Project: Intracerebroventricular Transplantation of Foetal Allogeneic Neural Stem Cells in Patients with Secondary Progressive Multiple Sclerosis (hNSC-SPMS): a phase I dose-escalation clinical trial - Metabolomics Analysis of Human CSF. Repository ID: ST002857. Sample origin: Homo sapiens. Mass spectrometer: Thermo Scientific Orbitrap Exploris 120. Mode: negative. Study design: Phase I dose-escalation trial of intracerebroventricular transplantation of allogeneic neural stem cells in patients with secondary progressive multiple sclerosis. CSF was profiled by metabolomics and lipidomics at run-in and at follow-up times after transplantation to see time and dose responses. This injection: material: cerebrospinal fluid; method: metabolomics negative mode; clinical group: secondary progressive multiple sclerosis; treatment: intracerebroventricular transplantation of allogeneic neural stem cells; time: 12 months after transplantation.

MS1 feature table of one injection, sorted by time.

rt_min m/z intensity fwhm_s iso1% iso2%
0.65 80.9749 4.4e5 4 - -
0.65 140.9759 4.2e5 2 - -
0.65 70.9461 3.9e5 3 - -
0.65 248.9658 2.9e5 3 - -
0.65 160.8421 2.1e5 2 - -
0.65 645.1301 1.8e5 3 - -
0.65 182.9472 6.6e5 1 - -
0.65 204.8253 6.2e5 1 - -
0.65 499.0896 4.4e5 4 - -
0.65 365.2464 2.1e5 3 - -
0.66 332.7508 9.3e5 1 - -
0.66 733.4684 6.7e5 1 - -
0.66 192.9885 6.0e5 1 - -
0.66 286.7720 9.9e5 1 - -
0.66 282.7778 9.3e5 1 - -
0.66 260.9790 6.3e5 1 - -
0.66 124.9914 4.9e5 2 - -
0.66 110.8991 3.9e5 1 - -
0.67 320.9348 7.3e5 1 - -
0.67 205.0175 7.2e5 1 - -
0.67 403.0211 1.3e6 1 - -
0.67 321.0180 1.3e6 1 - -
0.67 184.9599 1.1e6 1 - -
0.67 252.9473 1.0e6 1 - -
0.67 213.0171 1.0e6 1 - -
0.67 128.0353 5.6e5 1 - -
0.68 344.9792 1.1e6 2 - -
0.68 349.0492 9.9e5 1 - -
0.68 262.9762 8.6e5 2 - -
0.68 177.0405 8.3e5 1 - -
0.68 307.0647 8.0e5 1 - -
0.68 267.0462 7.9e5 1 - -
0.68 309.0681 7.7e5 2 - -
0.68 431.0523 7.7e5 1 - -
0.68 267.0722 7.3e5 1 - -
0.68 581.0429 6.9e5 1 - -
0.68 200.0541 5.9e5 1 - -
0.68 596.9723 5.5e5 1 - -
0.68 590.9887 5.2e5 2 - -
0.68 471.0088 1.8e5 1 - -
0.68 261.0592 1.2e6 1 - -
0.68 325.1253 1.0e6 1 - -
0.68 426.9823 9.3e5 2 - -
0.68 687.0070 8.7e5 1 - -
0.68 118.0510 8.6e5 2 - -
0.68 85.0295 7.9e5 2 - -
0.68 797.0414 7.0e5 1 - -
0.68 508.9855 7.0e5 1 - -
0.68 391.0710 7.0e5 1 - -
0.68 567.0063 5.4e5 2 - -
0.68 473.0741 5.3e5 1 - -
0.68 295.0523 5.1e5 1 - -
0.68 197.0667 4.6e5 1 - -
0.68 388.9845 4.5e5 8 - -
0.68 73.0295 4.5e5 2 - -
0.68 159.0299 4.2e5 1 - -
0.68 865.0285 4.2e5 1 - -
0.68 343.0623 4.0e5 1 - -
0.68 634.9934 3.7e5 1 - -
0.68 235.0199 3.4e5 1 - -
0.68 186.0384 3.4e5 1 - -
0.68 672.9914 3.2e5 2 - -
0.68 320.9712 3.2e5 4 - -
0.68 298.1144 3.2e5 1 - -
0.68 541.0616 2.8e5 2 - -
0.68 144.0383 2.7e5 1 - -
0.68 83.0251 2.5e5 1 - -
0.68 170.0435 2.4e5 2 - -
0.68 456.9718 1.5e5 2 - -
0.69 154.0622 1.3e6 2 - -
0.69 153.0169 1.2e6 1 - -
0.69 130.0622 1.1e6 1 - -
0.69 198.0496 8.8e5 1 - -
0.69 376.0713 6.2e5 1 - -
0.69 806.9871 4.5e5 3 - -
0.69 121.0507 4.4e5 1 - -
0.69 139.0013 3.0e5 1 - -
0.69 649.0096 2.9e5 5 - -
0.69 211.0823 2.9e5 1 - -
0.69 754.9945 2.5e5 3 - -
0.69 236.0653 1.7e5 1 - -
0.69 297.1191 1.1e6 1 - -
0.69 724.9841 7.8e5 6 - -
0.69 614.9514 2.7e5 3 - -
0.69 249.0469 1.8e5 2 - -
0.70 201.0350 9.3e5 1 - -
0.70 83.0139 2.8e5 2 - -
0.70 334.0497 1.5e5 2 - -
0.70 151.0262 1.2e6 1 - -
0.70 112.9880 1.0e6 1 - -
0.70 362.0809 9.6e5 1 - -
0.70 111.0088 7.6e5 1 - -
0.70 628.9658 6.2e5 5 - -
0.70 245.0642 4.8e5 1 - -
0.70 131.0714 4.4e5 1 - -
0.70 157.0871 4.0e5 2 - -
0.70 183.0275 3.9e5 1 - -
0.70 130.9442 3.0e5 4 - -
0.70 171.1027 2.0e5 2 - -
0.70 205.0353 1.2e6 1 - -
